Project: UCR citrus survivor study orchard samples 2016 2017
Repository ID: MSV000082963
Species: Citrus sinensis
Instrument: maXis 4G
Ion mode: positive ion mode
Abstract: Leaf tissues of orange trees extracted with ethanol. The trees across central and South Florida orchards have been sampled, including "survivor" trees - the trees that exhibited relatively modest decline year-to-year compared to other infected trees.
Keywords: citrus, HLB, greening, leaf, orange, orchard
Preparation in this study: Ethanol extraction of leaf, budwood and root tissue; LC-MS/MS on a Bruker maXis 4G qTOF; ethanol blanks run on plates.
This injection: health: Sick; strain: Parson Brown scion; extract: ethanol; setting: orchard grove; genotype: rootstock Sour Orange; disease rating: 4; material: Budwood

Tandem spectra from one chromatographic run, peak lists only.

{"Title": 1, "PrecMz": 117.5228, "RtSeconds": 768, "mzs": [75.0570,76.9315,94.9413], "intensities": [100,82,59]}

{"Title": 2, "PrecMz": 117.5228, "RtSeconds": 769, "mzs": [94.9448,95.9522], "intensities": [100,29]}

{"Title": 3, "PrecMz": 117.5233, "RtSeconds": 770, "mzs": [94.9436,115.9625], "intensities": [94,100]}

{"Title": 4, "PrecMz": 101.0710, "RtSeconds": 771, "mzs": [98.0052,101.0706], "intensities": [6,100]}

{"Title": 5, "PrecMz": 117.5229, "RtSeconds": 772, "mzs": [75.9440,85.9130,94.9446], "intensities": [46,100,74]}

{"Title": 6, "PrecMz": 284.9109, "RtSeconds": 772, "mzs": [116.9661,219.0447,220.8645,228.8941,230.8652,230.8889,233.9003,245.8786,251.9122,259.8936,261.8967,263.8861,279.9042,281.9020], "intensities": [18,11,17,12,12,13,33,11,16,11,62,17,100,12]}

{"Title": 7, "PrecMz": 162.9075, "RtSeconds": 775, "mzs": [117.9755,120.0586,120.9761,133.9739,135.0931,135.9664,138.9802,143.9401,148.0870,160.0862,162.9064], "intensities": [21,17,14,14,9,11,11,16,13,5,100]}

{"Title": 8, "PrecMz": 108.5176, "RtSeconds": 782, "mzs": [76.5543,100.5098,108.5193], "intensities": [80,100,67]}

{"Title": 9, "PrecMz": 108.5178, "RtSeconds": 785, "mzs": [89.0034,98.0167,107.0129], "intensities": [100,97,97]}

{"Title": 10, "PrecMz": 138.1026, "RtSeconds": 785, "mzs": [96.0713,98.0580,115.9666,116.9743,133.9771,138.1050], "intensities": [8,6,5,19,9,100]}

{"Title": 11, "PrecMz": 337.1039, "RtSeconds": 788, "mzs": [183.0337,184.1424,229.9530,244.0631,263.2357,294.9502,308.8588,319.1598,329.8977,335.1167,335.1680,335.2047,335.2659,337.1066], "intensities": [10,8,7,13,8,8,11,12,9,15,18,9,17,100]}

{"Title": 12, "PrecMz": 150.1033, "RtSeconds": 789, "mzs": [82.9435,108.0556,110.0679,121.9553,123.0827,134.0726,135.0540,150.1068], "intensities": [18,30,28,19,24,23,24,100]}

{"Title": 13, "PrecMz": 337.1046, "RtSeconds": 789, "mzs": [83.0829,178.0264,190.9034,197.0712,199.1339,200.9480,204.0247,239.1811,240.0057,269.0423,278.0573,290.8888,290.9658,337.1061], "intensities": [4,5,16,7,5,4,6,13,6,6,4,5,4,100]}

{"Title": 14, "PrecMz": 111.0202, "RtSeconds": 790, "mzs": [88.0047,89.0037,93.0039,97.0102,98.0071,100.0138,105.8448,106.0147,107.0107,109.0173], "intensities": [30,10,5,100,15,11,6,76,11,26]}

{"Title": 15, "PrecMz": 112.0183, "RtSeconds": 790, "mzs": [88.0040,89.0012,97.0097,98.0066,101.0119,106.0150,107.0132,109.0190,110.0166,112.0170], "intensities": [28,9,100,43,9,56,21,9,6,7]}

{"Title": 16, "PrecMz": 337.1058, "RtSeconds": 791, "mzs": [103.0763,170.8896,172.9885,183.0983,190.9035,197.9949,226.1725,227.1626,230.9375,278.1052,295.1559,335.1234,335.2606,337.1043], "intensities": [13,11,7,8,11,8,12,6,10,7,8,7,7,100]}

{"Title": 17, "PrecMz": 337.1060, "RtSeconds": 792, "mzs": [93.0707,114.9810,147.0534,185.1089,250.0780,270.8681,279.2605,295.0866,306.0251,312.8724,321.3202,335.2223,337.1024], "intensities": [14,9,9,6,13,8,8,14,5,6,7,7,100]}

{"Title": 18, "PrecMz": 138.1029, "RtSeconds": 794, "mzs": [97.0761,116.9727,120.0514,126.9656,138.1007], "intensities": [7,13,8,3,100]}

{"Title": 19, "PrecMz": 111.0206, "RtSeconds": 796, "mzs": [78.9998,88.0043,88.0875,92.9055,97.0107,97.0782,98.0036,100.0102,106.0157,106.9933,107.0124,109.0189], "intensities": [5,48,8,6,100,6,8,11,77,11,26,27]}

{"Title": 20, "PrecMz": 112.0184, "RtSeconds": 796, "mzs": [80.0006,88.0032,88.9472,89.0020,91.1187,97.0092,98.0081,99.0077,100.0132,101.0081,106.0149,107.0128,109.0167,110.0162], "intensities": [6,36,6,26,5,100,47,6,21,6,57,22,9,14]}

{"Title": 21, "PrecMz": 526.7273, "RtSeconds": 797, "mzs": [83.0823,96.9264,158.9628,188.8737,190.9030,191.9035,208.9143,209.9167,252.8751,345.2445,358.1605,365.0115,403.2435,524.6050], "intensities": [8,11,11,8,100,14,15,8,8,9,8,10,11,9]}

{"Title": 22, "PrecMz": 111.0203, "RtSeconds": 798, "mzs": [77.9994,78.9977,79.1083,88.0054,89.0029,97.0098,98.0074,99.0110,105.0807,106.0150,107.0128,111.0191], "intensities": [5,10,5,42,8,100,24,6,5,36,22,15]}

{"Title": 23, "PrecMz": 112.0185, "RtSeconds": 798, "mzs": [78.9999,88.0065,88.9838,89.0031,97.0093,98.0082,100.0078,101.0126,106.0146,107.0105,109.0191,110.0150], "intensities": [8,22,6,28,100,41,8,9,91,26,17,23]}

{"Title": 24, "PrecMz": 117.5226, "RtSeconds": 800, "mzs": [75.0581,94.9328,103.9551], "intensities": [100,68,61]}

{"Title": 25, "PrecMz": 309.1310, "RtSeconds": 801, "mzs": [90.9752,119.0836,124.0909,140.9044,179.0814,189.1091,196.9634,211.8064,212.0056,221.1136,225.9149,252.9056,268.2834,309.1329], "intensities": [8,7,8,11,7,6,7,10,7,8,8,11,9,100]}

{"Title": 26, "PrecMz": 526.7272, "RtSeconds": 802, "mzs": [107.9670,162.9142,190.8112,190.9012,192.9025,206.9046,208.9168,209.9118,238.0260,287.9001,346.8116,358.8147,422.7894,523.5960], "intensities": [13,8,9,100,8,8,18,11,8,8,8,10,10,8]}

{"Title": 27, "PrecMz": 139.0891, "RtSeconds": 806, "mzs": [75.0998,81.0460,97.0745,111.0915,116.9724,122.0689,139.0880], "intensities": [31,54,52,48,100,50,83]}

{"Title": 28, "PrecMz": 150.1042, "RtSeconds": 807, "mzs": [82.9431,106.0604,110.0695,124.1041,150.1017], "intensities": [9,7,17,9,100]}

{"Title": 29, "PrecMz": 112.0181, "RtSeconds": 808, "mzs": [83.0595,88.0038,88.9952,96.8869,97.0094,98.0070,100.0144,101.0073,106.0144,106.8792,107.0120,109.0180,110.0157,112.0188], "intensities": [7,56,11,11,100,53,20,7,50,7,22,16,5,7]}

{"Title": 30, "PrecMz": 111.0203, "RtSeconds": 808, "mzs": [88.0029,88.9969,93.0089,97.0110,97.1019,98.0043,101.0110,106.0146,107.0131,109.0184,111.0178], "intensities": [53,7,7,100,8,9,9,57,17,28,25]}

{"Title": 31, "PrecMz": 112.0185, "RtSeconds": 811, "mzs": [77.0837,88.0042,89.0008,91.0112,96.9741,97.0095,98.0089,100.0130,106.0142,107.0114,109.0188,110.0167], "intensities": [5,20,11,5,4,100,14,8,37,16,19,6]}

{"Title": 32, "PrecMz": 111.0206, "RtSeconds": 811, "mzs": [88.0040,89.0006,97.0102,97.0306,98.0058,100.0144,101.0366,106.0163,107.0126], "intensities": [38,5,100,5,9,13,4,41,4]}

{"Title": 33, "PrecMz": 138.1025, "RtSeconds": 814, "mzs": [97.0743,98.0590,110.0816,111.0864,116.9710,120.0810,121.0722,138.1011], "intensities": [6,9,5,6,5,9,4,100]}

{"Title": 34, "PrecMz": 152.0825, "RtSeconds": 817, "mzs": [82.9447,110.0737,111.0191,124.0905,125.1071,133.0762,134.0697,135.0652,136.0908,137.0905,152.0796], "intensities": [8,13,10,26,7,15,8,12,7,8,100]}

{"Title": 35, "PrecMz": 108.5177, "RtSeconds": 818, "mzs": [97.0087,99.5114], "intensities": [86,100]}

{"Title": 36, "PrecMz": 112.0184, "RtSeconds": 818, "mzs": [79.9277,88.0050,89.0045,97.0092,98.0078,98.1060,99.0065,100.0101,100.9872,101.0118,106.0147,107.0127,109.0191,110.0203], "intensities": [6,29,16,100,38,6,25,5,4,8,59,31,9,4]}

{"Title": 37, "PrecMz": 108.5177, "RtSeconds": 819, "mzs": [98.9511,108.5157], "intensities": [53,100]}

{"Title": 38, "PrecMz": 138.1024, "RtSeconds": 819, "mzs": [80.9460,95.0589,138.1010], "intensities": [7,10,100]}

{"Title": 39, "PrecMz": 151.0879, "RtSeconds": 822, "mzs": [109.0759,110.0704,133.9279,151.0872], "intensities": [15,10,13,100]}

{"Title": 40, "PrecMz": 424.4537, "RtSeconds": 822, "mzs": [80.9430,90.9754,190.9012,200.2021,201.0393,256.0690,312.3234,355.8215,359.0685,364.3083,399.1834,420.4122,422.0990,424.4530], "intensities": [2,5,5,10,2,2,2,3,2,2,2,2,2,100]}

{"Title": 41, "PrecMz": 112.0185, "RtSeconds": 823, "mzs": [74.9371,88.0045,89.8617,97.0101,98.0083,100.0118,106.0159,106.1339,107.0124,108.0163,109.0223,110.0166], "intensities": [5,43,11,100,28,15,77,7,14,7,23,23]}

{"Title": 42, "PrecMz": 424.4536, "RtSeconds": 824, "mzs": [83.0841,90.9785,115.9674,127.0460,172.1687,206.9158,227.1174,228.9965,265.9019,307.2414,352.7814,382.9716,422.4462,424.4528], "intensities": [4,13,4,4,5,3,4,3,3,6,3,4,4,100]}

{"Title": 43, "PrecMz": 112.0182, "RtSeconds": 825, "mzs": [78.9982,88.0027,97.0099,98.0064,100.0066,105.9080,106.0153,107.0127,109.0217,110.0188], "intensities": [6,30,100,17,8,6,66,14,7,6]}

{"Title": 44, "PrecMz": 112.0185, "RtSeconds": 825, "mzs": [79.0018,79.9950,83.0615,88.9994,97.0103,97.0724,98.0080,98.9844,100.0119,100.9983,106.0151,107.0150,109.0214,110.0158], "intensities": [7,7,5,9,100,7,42,6,28,6,29,17,24,15]}

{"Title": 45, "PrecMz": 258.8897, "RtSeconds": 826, "mzs": [90.9774,146.0282,172.0766,177.0544,188.0817,190.8985,205.0525,208.9104,217.0793,228.8822,240.1251,243.0679,244.0695,253.8943], "intensities": [100,26,24,21,29,37,36,25,31,31,26,45,47,31]}

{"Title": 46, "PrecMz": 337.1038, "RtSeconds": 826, "mzs": [133.9859,149.0570,158.9771,167.9262,171.0603,219.0678,229.0447,299.1732,303.0662,337.1062], "intensities": [9,10,8,8,6,8,10,11,7,100]}

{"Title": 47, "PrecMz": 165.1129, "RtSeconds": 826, "mzs": [83.0580,123.0896,124.0850,125.1057,138.0628,148.9337,149.0704,149.1210,165.1107], "intensities": [6,5,38,5,7,4,6,9,100]}

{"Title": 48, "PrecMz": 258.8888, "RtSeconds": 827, "mzs": [80.9479,123.9377,145.0662,160.0870,164.1205,189.0550,191.9075,202.0848,213.0537,217.0592,228.0765,229.0862,239.1881,252.9044], "intensities": [80,59,59,64,59,68,66,100,64,59,61,91,80,61]}

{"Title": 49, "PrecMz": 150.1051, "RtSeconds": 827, "mzs": [80.9474,82.9430,83.0591,107.9666,122.0711,123.0758,124.0908,132.0928,133.0505,133.0716,133.8540,135.0562,150.1028], "intensities": [38,9,16,7,8,8,10,10,11,10,10,7,100]}

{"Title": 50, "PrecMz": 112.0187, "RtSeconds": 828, "mzs": [78.9989,88.0038,89.0025,97.0094,97.9744,98.0076,98.0480,99.0082,100.9519,102.9557,106.0157,107.0118,109.0117,109.0656], "intensities": [22,18,10,100,7,27,6,4,6,6,36,19,8,5]}

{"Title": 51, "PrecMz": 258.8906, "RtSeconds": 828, "mzs": [90.9756,180.0652,186.0907,202.0165,205.0509,216.2339,217.0883,226.8153,229.0516,229.0933,232.1231,241.1009,241.9596,244.0727], "intensities": [100,24,53,26,76,38,30,33,52,29,24,26,25,24]}

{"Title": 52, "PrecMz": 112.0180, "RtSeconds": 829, "mzs": [86.0607,88.0034,88.9883,88.9999,90.0010,97.0102,97.9899,98.0062,100.0138,106.0161,107.0140,109.0090,109.0229,112.0171], "intensities": [6,34,6,5,6,100,6,26,22,28,19,8,8,11]}

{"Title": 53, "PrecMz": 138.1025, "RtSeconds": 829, "mzs": [79.0554,80.9469,81.0330,110.0682,122.0668,126.9717,138.1049], "intensities": [5,9,5,6,7,6,100]}

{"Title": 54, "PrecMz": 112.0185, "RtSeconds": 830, "mzs": [88.0060,89.0010,97.0099,98.0064,98.9841,100.0135,106.0159,107.0123,109.0179,110.0173,112.0184], "intensities": [31,6,100,37,5,18,100,36,18,12,4]}

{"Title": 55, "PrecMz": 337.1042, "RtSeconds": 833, "mzs": [83.0838,114.0858,132.9908,170.9625,196.9375,213.0494,230.1054,267.0646,288.8789,290.9803,294.1334,295.2173,318.0703,337.1075], "intensities": [10,9,9,9,7,10,9,7,7,9,7,8,10,100]}

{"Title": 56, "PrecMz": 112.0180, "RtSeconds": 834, "mzs": [79.0000,88.0038,89.0022,94.0627,97.0091,98.0057,99.0056,106.0146,107.0127,109.0149], "intensities": [5,20,5,5,100,44,7,71,21,17]}

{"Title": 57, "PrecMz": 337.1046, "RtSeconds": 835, "mzs": [80.9481,107.9660,124.9313,158.9707,167.9195,213.1317,220.0853,241.0002,263.0023,275.0599,293.1474,334.8560,335.2239,337.1060], "intensities": [6,6,6,5,8,4,7,4,5,5,5,4,13,100]}

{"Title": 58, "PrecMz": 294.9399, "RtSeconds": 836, "mzs": [90.9768,106.0008,115.9649,158.9662,171.0808,213.9449,226.9524,227.9552,228.9589,247.9702,248.8666,250.8658,259.1021,293.1482], "intensities": [60,13,14,100,12,13,46,20,13,14,11,26,23,19]}

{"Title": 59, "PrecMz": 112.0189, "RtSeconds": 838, "mzs": [79.0014,88.0047,89.0017,90.0043,91.0018,96.9041,97.0093,99.0039,100.0089,105.8499,106.0164,107.0132,109.0189,110.0174], "intensities": [10,75,35,12,7,6,100,11,13,8,18,25,29,19]}

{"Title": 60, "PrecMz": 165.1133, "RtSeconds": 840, "mzs": [119.9745,124.0029,124.0870,125.0793,125.1055,139.1185,148.0870], "intensities": [68,25,100,89,32,19,38]}

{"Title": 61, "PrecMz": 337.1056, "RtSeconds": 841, "mzs": [79.0530,80.9465,90.9794,111.1130,132.9897,142.0984,158.9627,245.1841,249.9884,283.1540,296.1171,311.0740,335.1982,337.1068], "intensities": [12,10,8,11,12,10,12,11,10,9,9,11,10,100]}

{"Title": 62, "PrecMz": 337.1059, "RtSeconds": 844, "mzs": [82.9412,133.0823,134.9767,168.0489,203.0723,208.9141,216.9166,276.9912,277.1439,295.1763,296.3107,319.1329,330.8562,337.1058], "intensities": [10,6,6,7,10,6,6,7,7,8,6,6,8,100]}

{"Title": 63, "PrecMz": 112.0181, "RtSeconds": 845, "mzs": [88.0046,89.0030,91.0062,96.9828,97.0100,98.0084,99.0079,100.0136,106.0126,107.0111,109.0194,110.0165], "intensities": [46,75,17,20,58,100,16,26,59,15,50,20]}

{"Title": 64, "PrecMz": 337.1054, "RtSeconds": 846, "mzs": [100.9586,158.9617,189.0123,190.9024,200.8623,203.1412,224.9795,264.1262,278.0684,291.2265,294.9371,296.3272,335.1781,337.1036], "intensities": [4,12,4,5,6,5,6,5,5,4,6,4,4,100]}

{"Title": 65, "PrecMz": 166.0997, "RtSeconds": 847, "mzs": [80.9490,83.0594,87.9121,91.9521,96.0798,123.0904,124.0682,124.0871,125.0709,127.0426,148.0939,150.0674,150.1021,166.0981], "intensities": [17,22,10,8,7,5,5,24,5,6,5,6,5,100]}

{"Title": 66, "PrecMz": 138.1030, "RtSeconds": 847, "mzs": [84.0596,96.0591,109.0700,111.0931,119.0255,138.1012], "intensities": [20,11,8,9,10,100]}

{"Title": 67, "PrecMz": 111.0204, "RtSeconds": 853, "mzs": [79.9946,88.0041,89.0039,97.0099,97.1100,98.0123,100.0180,106.0134,107.0136,109.0027], "intensities": [11,17,8,100,6,23,14,46,10,8]}

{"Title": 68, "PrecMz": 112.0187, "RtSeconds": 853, "mzs": [86.0595,88.0060,89.1244,97.0095,98.0058,100.0148,100.9499,106.0163,107.0129,109.0209,109.9431,110.0157], "intensities": [10,33,5,100,51,28,6,81,27,15,4,16]}

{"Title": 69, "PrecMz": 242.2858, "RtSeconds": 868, "mzs": [85.0968,90.9739,107.9651,114.8548,120.0832,159.9576,174.9756,175.0285,183.0916,198.2253,201.1230,221.0067,235.9431,242.2876], "intensities": [17,23,10,12,17,10,14,12,9,10,10,8,10,100]}

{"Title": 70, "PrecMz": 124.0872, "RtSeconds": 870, "mzs": [123.0925,123.9634,124.0522,124.0869], "intensities": [11,2,1,100]}

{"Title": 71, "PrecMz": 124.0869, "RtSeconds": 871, "mzs": [107.0633,124.0869], "intensities": [1,100]}

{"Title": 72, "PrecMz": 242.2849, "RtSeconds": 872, "mzs": [90.9790,107.9671,112.1226,135.0905,159.1034,162.1048,183.1040,184.0866,184.8863,185.8910,200.1178,225.1539,242.2874], "intensities": [7,6,11,7,5,4,3,4,4,5,8,6,100]}

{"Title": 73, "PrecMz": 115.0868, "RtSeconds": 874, "mzs": [75.0531,115.0871], "intensities": [8,100]}

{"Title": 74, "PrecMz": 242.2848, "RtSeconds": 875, "mzs": [90.9752,106.9528,155.0621,158.9696,159.0781,189.0572,196.0863,198.1061,200.1101,242.2823], "intensities": [6,6,8,5,8,5,3,4,4,100]}

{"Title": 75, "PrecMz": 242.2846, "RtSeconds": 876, "mzs": [106.9509,136.9601,156.0792,175.0060,183.1058,184.8821,191.0226,198.2215,199.2217,200.1181,201.1049,204.1170,225.1347,242.2878], "intensities": [5,5,6,8,8,7,7,5,6,9,5,6,7,100]}

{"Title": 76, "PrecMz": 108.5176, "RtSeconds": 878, "mzs": [96.0094,97.0079,98.0130,102.9564,105.0202], "intensities": [48,100,59,41,61]}

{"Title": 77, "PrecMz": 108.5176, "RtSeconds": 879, "mzs": [86.0071,87.0020,88.0062,89.0115,94.0116,96.0148,98.0120,106.0155,107.0122], "intensities": [9,9,16,10,10,8,100,20,8]}

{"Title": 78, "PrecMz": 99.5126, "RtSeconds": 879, "mzs": [88.0042,89.0025,97.0088,98.0070], "intensities": [45,5,100,12]}

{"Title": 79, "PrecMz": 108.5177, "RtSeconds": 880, "mzs": [87.0046,88.0050,89.0102,95.0117,96.0077,97.0074,98.0138,105.0143,106.0161], "intensities": [43,6,11,5,34,8,100,9,21]}

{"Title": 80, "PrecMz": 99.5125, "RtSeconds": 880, "mzs": [87.0028,88.0048,89.0012,96.0098,97.0097,98.0083], "intensities": [9,40,7,15,100,15]}

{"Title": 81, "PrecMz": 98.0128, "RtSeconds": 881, "mzs": [78.9958,83.9957,86.0176,87.0044,87.9652,88.0045,92.9501,95.0320,96.0086,98.0118], "intensities": [11,10,14,20,11,100,7,8,29,54]}

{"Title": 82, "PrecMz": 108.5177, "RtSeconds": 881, "mzs": [79.0178,87.0044,88.0075,95.0149,96.0110,97.0098,97.0302,97.9914,98.0138,104.0344,104.0673,105.0126,106.0132], "intensities": [5,100,4,9,62,9,4,5,57,9,6,17,6]}

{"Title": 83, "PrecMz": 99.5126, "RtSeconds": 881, "mzs": [79.0010,79.9977,87.0054,88.0050,88.8794,89.0035,95.9899,96.0109,97.0098,97.0271,98.0072], "intensities": [13,5,29,34,4,9,5,24,100,15,16]}

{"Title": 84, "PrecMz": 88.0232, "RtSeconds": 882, "mzs": [77.9979,84.0056,86.0074], "intensities": [76,65,100]}

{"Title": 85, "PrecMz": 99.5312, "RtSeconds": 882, "mzs": [74.9369,77.9972,79.0151,84.0452,87.0042,87.0777,88.0033,88.0234,90.9475,92.0423,96.0087,97.0095,97.0272,98.0076], "intensities": [5,8,5,4,63,4,39,13,6,5,64,100,30,14]}

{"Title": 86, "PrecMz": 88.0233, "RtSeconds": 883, "mzs": [86.0086], "intensities": [100]}

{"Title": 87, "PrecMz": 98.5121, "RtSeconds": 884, "mzs": [77.9983,86.0055,87.0049,88.0019,96.0095,97.0102], "intensities": [5,8,74,5,100,18]}

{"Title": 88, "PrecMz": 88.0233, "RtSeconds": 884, "mzs": [77.9967,86.0049], "intensities": [100,41]}

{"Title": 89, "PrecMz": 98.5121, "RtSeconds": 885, "mzs": [77.9985,78.9987,86.0061,87.0037,90.9485,96.0097,97.0091], "intensities": [10,5,9,99,6,100,10]}

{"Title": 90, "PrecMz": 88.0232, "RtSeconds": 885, "mzs": [77.9984,86.0062], "intensities": [100,81]}

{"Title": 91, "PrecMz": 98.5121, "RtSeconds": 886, "mzs": [77.9993,87.0045,90.9478,96.0095,97.0051], "intensities": [5,100,5,82,6]}
